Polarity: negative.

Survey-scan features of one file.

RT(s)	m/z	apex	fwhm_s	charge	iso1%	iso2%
94	436.688	2.4e3	7	-	-	-
94	436.369	1.1e3	5	1	25	-
94	440.049	3.9e2	10	-	-	-
94	1364.061	2.8e2	7	1	73	-
94	178.017	1.4e2	8	-	-	-
94	921.018	1.3e2	6	-	-	-
94	438.391	1.2e2	9	-	-	-
94	922.006	1.1e2	10	1	88	62
94	915.030	9.2e1	9	-	-	-
94	918.018	9.1e1	5	-	-	-
94	928.002	9.0e1	9	-	-	-
94	1002.980	8.7e1	5	-	-	-
94	1310.145	8.4e1	6	-	-	-
94	259.014	8.2e1	8	-	-	-
94	793.135	8.1e1	5	1	37	-
94	1026.982	7.9e1	4	1	45	55
94	406.053	7.8e1	8	-	-	-
94	1001.969	7.5e1	4	-	-	-
94	468.032	6.8e1	6	-	-	-
94	1805.117	6.7e1	6	1	55	56
94	877.081	6.4e1	6	-	-	-
94	517.001	6.3e1	6	-	-	-
94	274.992	6.2e1	7	-	-	-
94	439.239	6.1e1	7	-	-	-
94	1374.057	5.7e1	8	-	-	-
94	1312.138	4.9e1	6	-	-	-
94	1841.080	3.4e1	8	-	-	-
94	651.973	3.2e1	6	-	-	-
94	925.001	3.2e1	7	-	-	-
94	405.045	3.0e1	6	-	-	-
94	177.013	2.9e1	5	-	-	-
94	534.969	2.6e1	6	-	-	-
95	436.542	2.5e3	7	1	14	4
95	1366.064	1.3e3	7	1	49	81
95	372.041	1.2e3	9	1	19	19
95	911.048	4.6e2	10	1	32	43
95	561.927	2.2e2	8	-	-	-
95	421.020	1.9e2	7	-	-	-
95	562.926	1.7e2	8	-	-	-
95	895.072	1.5e2	11	1	39	45
95	434.029	1.5e2	9	-	-	-
95	1363.058	1.5e2	8	-	-	-
95	557.926	1.5e2	10	1	28	89
95	1000.978	1.4e2	9	-	-	-
95	922.018	1.3e2	6	1	75	53
95	437.810	1.3e2	10	-	-	-
95	290.987	1.0e2	9	-	-	-
95	998.976	1.0e2	5	-	-	-
95	388.038	9.8e1	7	1	21	-
95	919.024	9.7e1	8	1	88	-
95	999.966	9.5e1	8	-	-	-
95	997.967	8.8e1	7	-	-	-
95	441.060	8.3e1	8	-	-	-
95	194.034	7.1e1	6	-	-	-
95	996.969	6.9e1	7	-	-	-
95	1801.123	6.5e1	6	1	102	-
95	438.244	4.6e1	5	-	-	-
95	441.264	3.4e1	8	-	-	-
95	1492.934	3.4e1	6	1	118	-
95	846.037	3.2e1	9	-	-	-
96	439.051	6.2e2	11	-	-	-
96	929.011	3.5e2	7	1	36	68
96	563.926	3.1e2	8	1	23	54
96	560.927	1.7e2	9	-	-	-
96	579.927	4.5e1	6	-	-	-
96	649.974	4.3e1	6	-	-	-
96	440.409	4.2e1	8	-	-	-
96	436.802	3.5e1	7	-	-	-
96	586.926	3.4e1	6	-	-	-
96	530.970	2.7e1	7	-	-	-
97	1045.020	1.7e2	5	-	-	-
97	1047.023	1.6e2	5	1	41	38
97	933.012	9.7e1	8	-	-	-
97	439.539	3.0e1	6	-	-	-
98	607.976	3.3e2	6	1	18	54
98	590.007	5.7e1	8	-	-	-
99	452.045	9.7e1	13	1	25	-
99	604.964	6.8e1	6	-	-	-
99	723.976	5.1e1	8	-	-	-
99	254.899	4.0e1	5	-	-	-
100	257.895	5.1e1	5	-	-	-
100	445.942	5.0e1	6	-	-	-
100	400.948	3.8e1	7	-	-	-
101	402.947	1.9e2	7	-	-	-
101	115.004	1.4e2	7	-	-	-
101	258.895	4.4e1	7	-	-	-
101	259.896	2.8e1	6	-	-	-
101	128.035	2.7e1	9	-	-	-
102	286.934	9.0e1	9	-	-	-
102	404.945	7.5e1	6	-	-	-
102	284.936	5.0e1	6	-	-	-
102	692.891	3.3e1	5	-	-	-
102	154.966	2.6e1	4	-	-	-
106	598.087	4.9e1	6	-	-	-
109	763.215	1.6e2	5	1	38	-
110	739.033	5.6e1	6	-	-	-
110	306.074	3.2e1	9	-	-	-
111	611.145	1.7e3	4	1	29	17
111	1062.212	3.1e2	5	-	-	-
111	667.066	2.5e2	5	1	30	54
